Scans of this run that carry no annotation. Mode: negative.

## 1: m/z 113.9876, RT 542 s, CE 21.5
- 68.9942:93%
- 69.9976:100%
- 97.9298:37%
- 113.9878:17%

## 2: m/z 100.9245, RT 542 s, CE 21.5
- 99.9244:32%
- 100.9246:29%
- 100.9322:100%
- 100.9664:1%

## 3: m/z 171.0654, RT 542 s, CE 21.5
- 50.9100:7%
- 83.0490:7%
- 97.9293:9%
- 109.0643:10%
- 111.0803:10%
- 127.0751:100%
- 127.1117:18%
- 145.0060:9%
- 171.0657:38%

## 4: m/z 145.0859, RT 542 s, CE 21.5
- 83.0487:4%
- 99.9244:7%
- 100.9322:69%
- 101.0595:3%
- 101.9325:7%
- 115.9194:100%
- 116.9196:10%
- 116.9275:6%

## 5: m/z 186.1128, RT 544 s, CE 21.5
- 68.9511:31%
- 68.9554:41%
- 98.1229:3%
- 125.0959:64%
- 141.9042:3%
- 142.8968:16%
- 158.8922:23%
- 169.0872:3%
- 186.1127:100%

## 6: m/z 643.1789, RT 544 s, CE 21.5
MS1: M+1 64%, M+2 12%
- 99.9249:4%
- 100.9322:16%
- 115.9194:48%
- 158.9745:100%
- 561.2911:3%

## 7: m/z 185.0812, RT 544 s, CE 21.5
- 116.9272:7%
- 117.9279:6%
- 123.0801:10%
- 125.0958:15%
- 138.8891:7%
- 140.8987:82%
- 141.0910:81%
- 156.8937:100%
- 167.0710:7%
- 185.0810:65%

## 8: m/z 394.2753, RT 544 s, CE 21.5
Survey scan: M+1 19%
- 71.0452:8%
- 231.8760:2%
- 312.2706:2%
- 327.9312:2%
- 334.1664:2%
- 394.2752:100%

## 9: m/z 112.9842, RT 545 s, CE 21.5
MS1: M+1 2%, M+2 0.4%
- 68.9942:100%
- 112.9842:9%

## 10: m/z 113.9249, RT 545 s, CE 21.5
- 60.9817:1%
- 68.9942:40%
- 69.9976:40%
- 97.9297:11%
- 113.9249:100%

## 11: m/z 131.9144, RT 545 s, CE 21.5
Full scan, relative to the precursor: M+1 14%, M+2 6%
- 99.9246:6%
- 100.9322:6%
- 115.9193:100%

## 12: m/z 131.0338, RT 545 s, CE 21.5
- 68.9007:5%
- 85.0284:6%
- 85.0645:15%
- 86.1177:5%
- 87.0437:29%
- 96.9937:5%
- 99.9243:27%
- 113.9249:100%
- 115.1299:5%
- 131.0342:16%

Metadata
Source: Solanum lycopersicum
Mass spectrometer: Thermo Q Exactive Plus Orbitrap
Preparation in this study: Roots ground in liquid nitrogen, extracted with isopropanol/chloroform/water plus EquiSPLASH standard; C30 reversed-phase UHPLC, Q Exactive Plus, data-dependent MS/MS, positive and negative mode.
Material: roots
Strain: Moneymaker
Treatment: hypoxia (48 h waterlogging)
Method: C30 reversed phase, negative mode
Extract: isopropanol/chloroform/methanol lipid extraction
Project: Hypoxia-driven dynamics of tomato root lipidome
